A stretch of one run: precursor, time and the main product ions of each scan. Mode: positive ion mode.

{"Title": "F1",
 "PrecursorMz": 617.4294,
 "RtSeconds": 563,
 "ms2": {"150.9964": 0.199, "226.9529": 0.185, "363.2124": 0.152, "444.6726": 0.190, "481.2551": 0.256, "543.4002": 0.161, "546.3550": 0.166, "546.4016": 0.190, "615.4134": 0.332, "617.4341": 1.000}}

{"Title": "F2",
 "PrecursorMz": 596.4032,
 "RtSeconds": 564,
 "ms2": {"85.9816": 0.298, "175.1482": 0.344, "283.2144": 0.377, "294.9496": 0.410, "430.9008": 1.000, "477.2465": 0.305, "561.3482": 0.305, "576.2911": 0.311, "593.3729": 0.371, "593.4343": 0.371}}

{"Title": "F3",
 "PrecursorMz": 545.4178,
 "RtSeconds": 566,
 "ms2": {"262.1449": 0.092, "341.0640": 0.101, "347.3672": 0.111, "370.8121": 0.090, "389.2878": 0.117, "428.9912": 0.111, "440.4151": 0.097, "534.6767": 0.092, "543.4080": 0.090, "545.4136": 1.000}}

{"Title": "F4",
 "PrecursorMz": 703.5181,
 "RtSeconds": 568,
 "ms2": {"158.9671": 0.245, "226.9514": 1.000, "362.9219": 0.235, "363.9222": 0.254, "430.9072": 0.304, "498.9080": 0.213, "566.8820": 0.608, "699.4777": 0.260, "701.3747": 0.191, "703.5211": 0.219}}

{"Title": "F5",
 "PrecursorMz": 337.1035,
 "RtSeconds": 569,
 "ms2": {"125.1383": 0.116, "170.9592": 0.109, "233.8074": 0.079, "283.2884": 0.104, "287.8795": 0.129, "299.1004": 0.086, "303.3076": 0.111, "305.6867": 0.102, "321.3171": 0.098, "337.1067": 1.000}}

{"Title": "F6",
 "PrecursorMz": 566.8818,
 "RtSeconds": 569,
 "ms2": {"176.9759": 0.156, "226.7552": 0.153, "226.9489": 1.000, "264.0818": 0.215, "292.9297": 0.185, "294.9398": 0.451, "297.7869": 0.160, "362.9265": 0.334, "430.8969": 0.160, "563.4445": 0.193}}

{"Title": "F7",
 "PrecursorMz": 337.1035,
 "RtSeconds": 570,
 "ms2": {"95.0841": 0.148, "127.9369": 0.133, "154.0026": 0.151, "162.8627": 0.142, "246.7394": 0.123, "294.0790": 0.139, "303.3217": 0.126, "321.3184": 0.169, "325.1400": 0.120, "337.1050": 1.000}}

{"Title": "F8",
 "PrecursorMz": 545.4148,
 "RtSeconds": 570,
 "ms2": {"257.2409": 0.192, "261.1528": 0.238, "262.1399": 0.160, "270.9769": 0.143, "385.8476": 0.130, "475.0280": 0.130, "499.3551": 0.153, "513.0801": 0.153, "543.3871": 0.189, "545.4180": 1.000}}

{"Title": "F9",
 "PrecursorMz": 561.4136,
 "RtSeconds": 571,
 "ms2": {"218.9267": 0.247, "221.9260": 0.224, "226.9634": 0.362, "318.0977": 0.293, "372.2085": 0.213, "475.2666": 0.224, "495.1521": 0.241, "545.4211": 0.207, "559.2338": 0.305, "561.4097": 1.000}}

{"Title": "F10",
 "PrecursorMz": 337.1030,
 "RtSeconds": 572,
 "ms2": {"142.0948": 0.191, "144.9873": 0.094, "200.9472": 0.184, "219.9910": 0.062, "226.2220": 0.184, "297.9758": 0.105, "321.3146": 0.297, "325.7861": 0.133, "330.1076": 0.152, "337.1035": 1.000}}

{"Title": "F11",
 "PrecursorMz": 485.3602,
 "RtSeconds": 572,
 "ms2": {"196.1850": 0.030, "226.9500": 0.222, "292.6947": 0.177, "328.9587": 0.123, "354.8969": 0.192, "364.2679": 0.133, "415.2313": 0.187, "441.3384": 0.246, "485.3564": 1.000}}

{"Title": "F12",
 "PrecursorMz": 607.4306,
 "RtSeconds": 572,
 "ms2": {"177.1268": 0.245, "200.9500": 0.276, "265.9643": 0.258, "279.1696": 0.294, "362.9396": 0.288, "474.9408": 0.337, "575.6897": 0.288, "605.4243": 0.448, "605.4698": 0.509, "607.4329": 1.000}}

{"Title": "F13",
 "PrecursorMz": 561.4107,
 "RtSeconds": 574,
 "ms2": {"291.1169": 0.151, "313.1049": 0.133, "362.9169": 0.155, "406.9988": 0.133, "420.8797": 0.144, "447.4052": 0.189, "479.0312": 0.170, "556.8354": 0.136, "559.3978": 0.371, "561.4097": 1.000}}

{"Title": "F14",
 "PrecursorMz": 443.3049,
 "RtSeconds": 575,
 "ms2": {"173.0213": 0.208, "226.9514": 0.167, "242.9397": 0.190, "307.1918": 0.185, "366.3488": 0.116, "373.2303": 0.213, "386.3087": 0.167, "441.3008": 0.227, "441.3533": 0.171, "443.3104": 1.000}}

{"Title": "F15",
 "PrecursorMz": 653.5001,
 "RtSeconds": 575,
 "ms2": {"243.9459": 0.400, "265.1891": 0.460, "311.9192": 0.430, "371.2245": 0.440, "399.2225": 0.390, "589.4431": 0.400, "650.6462": 0.390, "651.4667": 0.370, "651.5189": 1.000, "651.6620": 0.370}}

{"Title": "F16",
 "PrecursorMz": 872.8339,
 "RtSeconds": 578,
 "ms2": {"226.9502": 1.000, "362.9314": 0.401, "468.8185": 0.293, "601.4338": 0.311, "682.7996": 0.281, "685.3920": 0.281, "702.8694": 0.299, "842.8985": 0.299, "869.5468": 0.353, "869.6393": 0.461}}

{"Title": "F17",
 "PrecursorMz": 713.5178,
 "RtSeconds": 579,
 "ms2": {"697.8657": 0.527, "709.4938": 0.545, "709.8406": 0.527, "710.1401": 0.555, "710.1744": 0.900, "710.3611": 0.491, "710.6795": 0.609, "711.1996": 0.582, "711.4841": 0.764, "713.5193": 1.000}}

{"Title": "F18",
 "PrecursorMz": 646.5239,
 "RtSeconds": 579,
 "ms2": {"226.9591": 0.571, "363.9414": 0.604, "378.8964": 0.484, "382.2277": 0.560, "511.0125": 0.494, "608.3918": 0.780, "617.0562": 0.484, "623.1772": 0.516, "643.4538": 1.000, "644.4411": 0.538}}

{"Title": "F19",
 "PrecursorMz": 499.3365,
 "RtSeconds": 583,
 "ms2": {"102.1328": 0.126, "158.9820": 0.120, "184.8784": 0.113, "205.1817": 0.129, "226.9499": 1.000, "276.2773": 0.138, "295.9454": 0.141, "362.9242": 0.214, "369.8046": 0.164, "493.4659": 0.151}}

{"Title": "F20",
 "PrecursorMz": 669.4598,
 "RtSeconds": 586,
 "ms2": {"226.9520": 0.213, "387.2171": 0.161, "414.2871": 0.142, "444.9545": 0.142, "600.7220": 0.142, "659.2651": 0.145, "666.5475": 0.153, "667.4827": 0.153, "667.8168": 0.142, "669.4625": 1.000}}

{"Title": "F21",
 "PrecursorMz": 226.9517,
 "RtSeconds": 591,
 "ms2": {"90.9757": 0.248, "98.9576": 0.187, "139.9040": 0.187, "142.0782": 0.192, "158.9650": 1.000, "181.0769": 0.182, "184.1052": 0.182, "184.9812": 0.187, "225.1067": 0.215, "225.1426": 0.215}}

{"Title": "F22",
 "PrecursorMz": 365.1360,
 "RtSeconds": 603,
 "ms2": {"169.1994": 0.051, "201.0037": 0.051, "208.8040": 0.056, "244.1014": 0.048, "259.1660": 0.047, "322.2083": 0.045, "323.2264": 0.062, "331.2731": 0.048, "332.2737": 0.053, "365.1360": 1.000}}

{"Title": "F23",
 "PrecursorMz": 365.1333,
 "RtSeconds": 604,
 "ms2": {"111.1117": 0.101, "250.8104": 0.109, "285.2802": 0.171, "318.2000": 0.105, "322.2710": 0.133, "323.2257": 0.131, "335.0727": 0.120, "363.2562": 0.154, "363.2957": 0.178, "365.1344": 1.000}}

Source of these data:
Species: Homo sapiens
Instrument: maXis
Study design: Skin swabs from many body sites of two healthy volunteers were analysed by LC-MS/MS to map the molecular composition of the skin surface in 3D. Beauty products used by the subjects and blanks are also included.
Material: skin swab
Study: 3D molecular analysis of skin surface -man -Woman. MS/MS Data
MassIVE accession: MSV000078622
